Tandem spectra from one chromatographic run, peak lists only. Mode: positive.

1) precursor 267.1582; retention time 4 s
m/z:
267.157, 209.118, 99.044, 249.148, 189.127, 231.137, 123.080, 95.086, 191.107, 121.101, 220.885, 221.118, 71.050, 149.096, 107.086, 167.107, 127.075, 179.106
Intensity:
100, 34, 28, 24, 22, 16, 13, 10, 10, 10, 10, 8, 8, 8, 7, 7, 7, 7

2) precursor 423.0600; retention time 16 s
m/z:
80.948, 365.106, 366.109, 303.009, 203.054, 267.046, 260.998, 265.058, 242.989, 264.062
Intensity:
100, 83, 13, 7, 5, 5, 3, 2, 2, 2

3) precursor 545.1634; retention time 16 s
m/z:
365.106, 305.071, 245.051, 366.109, 203.054, 227.040, 306.073, 246.052, 185.029, 335.082, 317.071, 143.019, 263.061, 80.948
Intensity:
100, 34, 23, 14, 9, 9, 7, 5, 4, 3, 3, 3, 2, 2

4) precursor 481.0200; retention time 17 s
m/z:
365.106, 198.985, 301.016, 366.109, 324.991, 228.996, 80.948, 203.053, 140.068, 180.974, 216.996, 240.995, 302.018, 313.060, 199.987, 262.044, 319.027, 325.992
Intensity:
100, 22, 19, 15, 11, 8, 7, 7, 4, 4, 4, 4, 3, 3, 3, 2, 2, 2

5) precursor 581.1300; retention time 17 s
m/z:
245.051, 401.070, 305.071, 227.040, 402.072, 306.074, 185.030, 143.019, 246.052, 239.017, 425.115, 161.030, 335.082, 155.019, 173.029, 419.079, 263.061, 287.060
Intensity:
100, 98, 95, 38, 28, 23, 22, 21, 18, 17, 13, 12, 11, 11, 9, 8, 8, 7

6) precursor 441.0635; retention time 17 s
m/z:
80.948, 177.001, 195.012, 225.021, 203.053, 207.012, 98.919, 165.001, 260.996, 285.044, 178.002, 267.019, 189.001, 315.053, 96.922, 255.017, 213.023, 297.043
Intensity:
100, 66, 32, 25, 24, 23, 23, 17, 13, 13, 9, 8, 8, 8, 7, 7, 7, 6

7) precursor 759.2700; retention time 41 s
m/z:
413.142, 369.115, 414.146, 251.090, 370.119, 621.107, 576.132, 605.104, 213.216, 151.171
Intensity:
100, 21, 15, 9, 4, 3, 2, 2, 2, 2

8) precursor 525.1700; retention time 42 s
m/z:
181.050, 123.044, 163.039, 315.084, 60.045, 103.050, 165.055, 251.100, 182.053, 147.044, 316.091, 223.059, 164.043, 211.075, 457.227, 317.682, 230.248, 135.069
Intensity:
100, 56, 38, 31, 21, 17, 16, 11, 7, 5, 4, 4, 4, 3, 3, 3, 3, 3

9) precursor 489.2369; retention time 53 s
m/z:
329.127, 311.116, 187.028, 205.038, 330.130, 217.075, 199.064, 140.068, 312.120, 169.018, 188.031
Intensity:
100, 39, 32, 27, 15, 10, 8, 7, 6, 3, 3

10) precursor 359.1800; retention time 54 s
m/z:
217.075, 199.064, 163.076, 85.028, 181.063, 341.164, 105.034, 97.028, 323.152, 127.039, 145.050, 280.088, 235.085, 218.078, 140.068, 175.034, 69.034, 125.096
Intensity:
100, 68, 60, 32, 30, 25, 24, 22, 18, 17, 13, 11, 10, 10, 9, 9, 7, 6

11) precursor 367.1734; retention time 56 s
m/z:
183.099, 207.063, 140.068, 184.103, 169.087, 181.084, 208.067
Intensity:
100, 22, 18, 9, 4, 3, 2

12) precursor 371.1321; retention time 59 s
m/z:
371.131, 213.110, 140.068, 181.083, 127.039, 85.028, 114.091, 211.096, 214.113, 181.051, 59.050, 209.082, 60.044, 61.068
Intensity:
100, 88, 62, 16, 5, 4, 4, 4, 4, 4, 4, 3, 3, 2

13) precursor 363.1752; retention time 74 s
m/z:
303.141, 167.070, 304.144, 168.074
Intensity:
100, 17, 14, 3

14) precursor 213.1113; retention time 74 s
m/z:
213.110, 169.086, 195.102, 151.076, 107.086, 177.091, 149.096, 153.091, 135.080, 131.086, 123.080, 167.034, 93.070, 109.065, 121.101, 170.089, 196.106, 133.101
Intensity:
100, 100, 87, 51, 44, 36, 35, 27, 23, 23, 18, 15, 15, 14, 12, 11, 11, 11

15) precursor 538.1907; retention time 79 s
m/z:
303.086, 151.039, 304.089, 123.044, 139.039, 193.049, 337.105, 181.050, 285.075, 165.055, 147.044, 283.150, 163.039, 265.117, 104.071
Intensity:
100, 28, 17, 6, 6, 4, 4, 3, 3, 3, 3, 2, 2, 2, 2

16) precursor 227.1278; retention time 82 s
m/z:
183.102, 109.065, 227.126, 123.080, 165.091, 109.101, 125.060, 95.049, 99.044, 149.096, 167.070, 93.070, 151.112, 127.075, 151.076, 125.096, 71.049, 107.086
Intensity:
100, 90, 83, 78, 70, 68, 64, 63, 61, 58, 54, 43, 43, 41, 38, 36, 36, 35

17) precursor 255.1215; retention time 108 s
m/z:
255.120, 237.112, 219.102, 177.091, 191.107, 125.060, 109.065, 99.044, 135.044, 195.065, 195.101, 111.080, 149.096, 159.081, 173.096, 95.049, 121.065, 123.080
Intensity:
100, 74, 74, 52, 52, 51, 49, 42, 40, 29, 28, 27, 26, 24, 22, 21, 20, 20

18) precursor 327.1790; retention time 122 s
m/z:
327.177, 109.065, 99.044, 95.049, 125.096, 123.080, 125.059, 107.086, 71.049, 153.091, 163.112, 97.065, 93.070, 291.158, 149.096, 182.053, 181.122, 127.075
Intensity:
100, 69, 66, 51, 50, 50, 49, 44, 39, 39, 38, 37, 35, 32, 32, 32, 31, 31

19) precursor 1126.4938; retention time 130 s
m/z:
167.070, 405.191, 193.086, 181.050, 163.076, 355.155, 387.180, 406.194, 181.086, 423.201, 168.074, 179.071, 233.116, 137.059, 177.092, 388.190, 151.040, 586.044
Intensity:
100, 49, 22, 19, 18, 15, 12, 12, 12, 10, 10, 4, 3, 3, 3, 3, 3, 3

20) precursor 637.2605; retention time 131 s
m/z:
154.123, 293.138, 172.133, 123.044, 275.127, 215.139, 247.133, 445.186, 197.129, 303.086, 163.039, 294.141, 137.096, 151.039, 109.101, 181.050, 285.075, 165.055
Intensity:
100, 97, 94, 56, 34, 31, 25, 22, 22, 16, 16, 15, 15, 14, 13, 12, 11, 9

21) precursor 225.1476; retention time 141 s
m/z:
225.146, 207.138, 191.107, 99.044, 95.049, 149.096, 137.096, 109.065, 71.049, 165.128, 123.080, 161.096, 107.086, 111.080, 97.065, 119.086, 121.101, 95.086
Intensity:
100, 77, 43, 31, 30, 26, 23, 22, 21, 18, 18, 18, 17, 16, 16, 16, 16, 15

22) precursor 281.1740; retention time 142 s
m/z:
281.172, 95.086, 107.049, 263.164, 105.034, 107.086, 125.060, 99.044, 93.070, 245.154, 109.065, 109.101, 95.049, 165.091, 133.065, 81.070, 135.080, 71.049
Intensity:
100, 32, 31, 29, 28, 28, 27, 27, 22, 22, 20, 20, 20, 19, 19, 19, 19, 18

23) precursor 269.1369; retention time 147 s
m/z:
269.136, 93.070, 99.044, 109.065, 107.086, 125.096, 81.070, 123.080, 223.094, 125.060, 95.086, 183.102, 95.049, 71.049, 121.065, 251.128, 233.153, 251.164
Intensity:
100, 45, 44, 38, 36, 35, 33, 32, 31, 28, 26, 24, 24, 24, 23, 23, 22, 21

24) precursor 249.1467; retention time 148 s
m/z:
249.146, 143.107, 99.044, 145.101, 121.101, 231.138, 109.065, 191.107, 189.127, 171.117, 131.086, 189.091, 123.080, 163.112, 121.065, 119.086, 231.103, 161.096
Intensity:
100, 8, 7, 6, 6, 6, 6, 6, 6, 6, 5, 5, 5, 5, 4, 4, 4, 4

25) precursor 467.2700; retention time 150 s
m/z:
467.267, 259.085, 125.096, 351.179, 251.126, 81.070, 107.086, 123.081, 251.089, 99.044, 109.065, 151.075, 277.095, 137.060, 95.049, 95.086, 107.049, 135.081
Intensity:
100, 19, 17, 15, 15, 15, 13, 13, 13, 12, 11, 10, 10, 9, 9, 8, 8, 8

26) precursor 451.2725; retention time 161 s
m/z:
451.267, 125.096, 335.146, 335.183, 99.044, 123.080, 309.131, 107.086, 83.086, 417.249, 95.086, 213.112, 231.122, 95.049, 133.101, 111.080, 153.091, 175.097
Intensity:
100, 14, 14, 11, 9, 9, 9, 8, 8, 8, 8, 7, 7, 7, 7, 7, 7, 7

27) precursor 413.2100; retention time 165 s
m/z:
413.215, 99.044, 125.096, 209.117, 107.086, 95.049, 211.094, 109.065, 153.091, 123.081, 95.086, 143.107, 149.096, 127.112, 93.070, 71.049, 155.107, 127.075
Intensity:
100, 13, 12, 10, 9, 9, 9, 8, 8, 8, 7, 7, 7, 7, 7, 7, 7, 6

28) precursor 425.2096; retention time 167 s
m/z:
425.214, 85.065, 99.044, 125.096, 107.086, 109.065, 351.214, 123.081, 59.050, 95.086, 93.070, 165.091, 111.080, 71.049, 81.070, 97.065, 153.091, 135.080
Intensity:
100, 39, 38, 33, 32, 29, 28, 27, 25, 24, 23, 22, 22, 21, 21, 21, 21, 20

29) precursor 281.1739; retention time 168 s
m/z:
281.173, 127.112, 263.164, 245.154, 71.049, 137.096, 121.101, 177.091, 195.102, 107.086, 95.086, 81.070, 155.107, 93.070, 109.065, 235.094, 135.080, 147.044
Intensity:
100, 95, 86, 74, 63, 61, 54, 52, 52, 49, 48, 48, 46, 43, 43, 42, 41, 39

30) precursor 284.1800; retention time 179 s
m/z:
125.096, 95.085, 107.085, 81.070, 99.044, 123.080, 95.049, 109.065, 99.080, 83.049, 93.070, 69.070, 207.138, 97.065, 121.101, 71.049, 85.065, 109.101
Intensity:
100, 94, 84, 82, 74, 73, 71, 70, 67, 63, 61, 60, 57, 57, 56, 56, 55, 54

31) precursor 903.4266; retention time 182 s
m/z:
471.190, 245.070, 301.095, 472.194, 263.080, 283.085, 227.059, 227.128, 241.075, 319.107, 246.074
Intensity:
100, 26, 22, 19, 12, 9, 7, 3, 3, 3, 2

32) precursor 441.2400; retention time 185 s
m/z:
441.246, 125.096, 107.086, 95.086, 99.044, 93.070, 81.070, 133.101, 109.065, 153.091, 123.080, 109.101, 127.112, 95.049, 155.107, 149.096, 71.049, 139.075
Intensity:
100, 19, 15, 14, 14, 12, 12, 11, 11, 11, 11, 10, 10, 10, 10, 9, 9, 8

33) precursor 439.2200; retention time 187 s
m/z:
227.127, 125.096, 95.085, 83.086, 163.112, 107.086, 149.096, 209.116, 213.111, 81.070, 93.070, 111.080, 135.117, 121.101, 123.080, 85.065, 109.065, 99.044
Intensity:
100, 83, 83, 71, 71, 70, 64, 61, 55, 55, 55, 53, 52, 51, 50, 50, 50, 48

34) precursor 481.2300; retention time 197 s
m/z:
125.096, 107.086, 107.049, 109.065, 99.044, 123.042, 109.101, 93.070, 95.086, 81.070, 95.049, 121.101, 127.112, 133.101, 123.080, 153.091, 135.080, 127.075
Intensity:
100, 71, 67, 64, 62, 60, 59, 57, 57, 54, 52, 52, 52, 51, 50, 47, 47, 41

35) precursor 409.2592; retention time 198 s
m/z:
409.257, 99.044, 125.096, 95.086, 107.086, 123.080, 81.070, 93.070, 109.101, 109.065, 135.080, 133.101, 71.049, 83.049, 97.101, 127.112, 119.085, 147.117
Intensity:
100, 55, 54, 48, 46, 36, 35, 35, 33, 33, 29, 27, 26, 25, 25, 24, 23, 23

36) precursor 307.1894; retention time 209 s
m/z:
307.188, 289.179, 95.085, 81.070, 179.107, 93.070, 99.080, 71.086, 193.122, 107.086, 109.101, 109.065, 149.096, 123.080, 119.086, 135.081, 151.075, 85.065
Intensity:
100, 39, 17, 16, 15, 14, 13, 13, 12, 12, 12, 12, 12, 12, 11, 10, 10, 10

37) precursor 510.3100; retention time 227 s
m/z:
125.096, 107.085, 95.086, 81.070, 109.101, 93.070, 127.112, 193.122, 133.101, 97.101, 121.101, 67.055, 71.049, 99.044, 123.080, 109.065, 135.117, 149.096
Intensity:
100, 91, 76, 72, 70, 61, 54, 52, 48, 48, 47, 47, 47, 45, 45, 44, 43, 42

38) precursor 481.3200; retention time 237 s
m/z:
481.319, 95.086, 81.070, 107.086, 125.096, 93.070, 109.101, 121.101, 109.065, 183.102, 99.044, 133.101, 89.060, 135.080, 119.085, 147.117, 123.081, 165.091
Intensity:
100, 17, 16, 16, 16, 16, 14, 12, 12, 12, 11, 11, 10, 9, 9, 9, 9, 9

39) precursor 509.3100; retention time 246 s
m/z:
509.303, 107.085, 125.096, 95.085, 109.101, 81.070, 121.101, 93.070, 127.112, 133.101, 287.164, 89.060, 109.065, 99.044, 123.080, 147.117, 119.086, 153.091
Intensity:
100, 24, 20, 20, 19, 17, 15, 15, 15, 15, 15, 12, 11, 11, 11, 10, 10, 10

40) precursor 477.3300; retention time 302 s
m/z:
199.024, 217.034, 127.039, 477.331, 273.096, 200.027, 171.029, 153.018, 57.070, 329.158, 81.034, 218.038, 95.085, 89.060, 81.070, 447.345, 128.042, 71.086
Intensity:
100, 37, 32, 21, 13, 13, 13, 9, 7, 7, 5, 5, 4, 4, 4, 4, 3, 3

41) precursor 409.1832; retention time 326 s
m/z:
172.115, 116.053, 57.070, 204.088, 59.991, 173.119, 153.092, 95.086, 111.081, 55.055, 71.086, 257.044, 89.042, 93.070, 89.060, 81.070, 391.355, 69.070
Intensity:
100, 77, 48, 20, 19, 8, 6, 5, 4, 4, 4, 4, 4, 4, 4, 3, 3, 3

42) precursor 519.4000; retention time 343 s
m/z:
519.402, 319.224, 57.070, 513.051, 422.726, 411.051, 79.096
Intensity:
100, 45, 9, 7, 6, 6, 6

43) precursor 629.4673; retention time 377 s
m/z:
317.172, 59.050, 318.175, 629.476, 57.034, 109.101, 105.130, 220.866, 314.008, 89.059, 405.096, 57.070, 69.070
Intensity:
100, 29, 16, 11, 4, 3, 3, 3, 3, 3, 3, 2, 2

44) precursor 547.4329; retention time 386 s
m/z:
263.162, 547.435, 264.165
Intensity:
100, 19, 15

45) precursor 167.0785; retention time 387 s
m/z:
124.087, 87.044, 167.080, 125.082, 125.090, 125.071, 150.066, 109.076, 84.044
Intensity:
100, 35, 31, 13, 9, 8, 4, 2, 2

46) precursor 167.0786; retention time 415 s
m/z:
124.087, 87.044, 167.080, 125.082, 125.071, 125.090, 84.045, 88.048, 109.076, 148.087, 149.082
Intensity:
100, 46, 25, 11, 10, 8, 3, 3, 3, 2, 2

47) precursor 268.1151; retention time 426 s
m/z:
186.113, 172.097, 101.060, 90.977, 87.044, 268.115, 158.964, 187.116, 98.984, 173.100, 194.078, 102.063, 132.987, 208.095, 73.029, 86.060
Intensity:
100, 71, 62, 58, 52, 22, 15, 10, 7, 5, 4, 4, 4, 4, 3, 3

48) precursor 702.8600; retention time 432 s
m/z:
226.952, 158.964, 90.977, 362.927, 294.938, 89.060, 59.050, 292.250, 600.058, 93.934, 77.942, 199.923, 134.162
Intensity:
100, 54, 47, 13, 5, 5, 4, 3, 2, 2, 2, 2, 2

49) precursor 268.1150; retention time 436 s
m/z:
186.113, 172.097, 90.977, 101.060, 87.044, 268.115, 158.964, 187.116, 98.984, 173.100, 132.987, 194.079, 73.029, 208.095, 86.060, 102.063
Intensity:
100, 69, 60, 56, 50, 24, 18, 10, 7, 5, 5, 5, 4, 4, 3, 3

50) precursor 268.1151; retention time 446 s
m/z:
186.112, 172.097, 90.977, 101.060, 87.044, 268.115, 158.964, 187.116, 98.984, 173.101, 208.095, 194.079, 132.987, 73.029, 88.048, 102.063, 86.060
Intensity:
100, 71, 66, 63, 52, 23, 14, 10, 6, 6, 5, 5, 4, 3, 3, 3, 3

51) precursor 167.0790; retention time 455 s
m/z:
124.087, 87.044, 167.079, 125.082, 125.071, 125.091, 84.044, 88.047, 150.066
Intensity:
100, 69, 39, 19, 9, 6, 5, 4, 3

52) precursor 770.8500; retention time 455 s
m/z:
226.952, 158.964, 90.977, 362.926, 227.955, 430.915, 658.467, 455.238, 317.839, 187.987, 207.063
Intensity:
100, 53, 49, 16, 4, 4, 3, 3, 2, 2, 2

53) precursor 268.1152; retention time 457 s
m/z:
186.112, 172.097, 101.060, 90.977, 87.044, 268.115, 158.964, 187.116, 98.984, 173.100, 194.078, 132.987, 208.094, 73.029, 86.060, 88.047, 102.063
Intensity:
100, 68, 64, 53, 51, 27, 14, 10, 8, 8, 5, 4, 4, 4, 3, 3, 3

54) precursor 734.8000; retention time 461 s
m/z:
226.951, 158.964, 90.977, 184.073, 362.927, 659.537, 335.128, 377.900, 217.276, 339.386
Intensity:
100, 61, 57, 31, 8, 3, 2, 2, 2, 2

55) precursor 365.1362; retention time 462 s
m/z:
365.137, 90.977, 158.964, 91.980, 159.968, 160.969, 92.981, 226.952, 227.955, 320.164, 243.099, 87.044, 228.956, 100.076
Intensity:
100, 95, 38, 15, 15, 11, 9, 6, 6, 4, 4, 4, 3, 2

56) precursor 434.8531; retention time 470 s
m/z:
90.977, 220.935, 288.922, 70.062
Intensity:
100, 48, 25, 4

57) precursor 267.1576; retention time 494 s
m/z:
267.156, 209.117, 99.044, 249.148, 191.107, 149.096, 123.080, 109.065, 231.138, 167.107, 95.049, 189.128, 81.070, 171.117, 59.050, 97.065, 111.080, 107.085
Intensity:
100, 24, 20, 16, 14, 12, 11, 10, 9, 9, 9, 8, 8, 8, 8, 5, 4, 4

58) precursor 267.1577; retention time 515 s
m/z:
267.156, 209.117, 99.044, 249.147, 191.106, 231.139, 167.107, 149.096, 109.065, 59.049, 121.101, 123.080, 71.050, 125.060, 93.070, 189.128, 81.070, 95.086
Intensity:
100, 22, 19, 19, 11, 10, 10, 9, 9, 9, 9, 8, 6, 5, 4, 4, 4, 4

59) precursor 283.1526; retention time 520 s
m/z:
283.151, 265.142, 163.076, 89.060, 223.133, 95.049, 247.133, 99.044, 107.085, 83.086, 165.090, 69.070, 137.096, 95.085, 101.059, 109.101, 205.123, 111.081
Intensity:
100, 24, 19, 18, 14, 9, 9, 9, 8, 7, 7, 7, 7, 6, 6, 6, 5, 5

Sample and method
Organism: Homo sapiens
Acquired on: Q Exactive
Sample: time: day 2; material: oral cavity swab; extract: ethanol-water (9:1); method: C18 reverse phase, positive ESI, Q Exactive
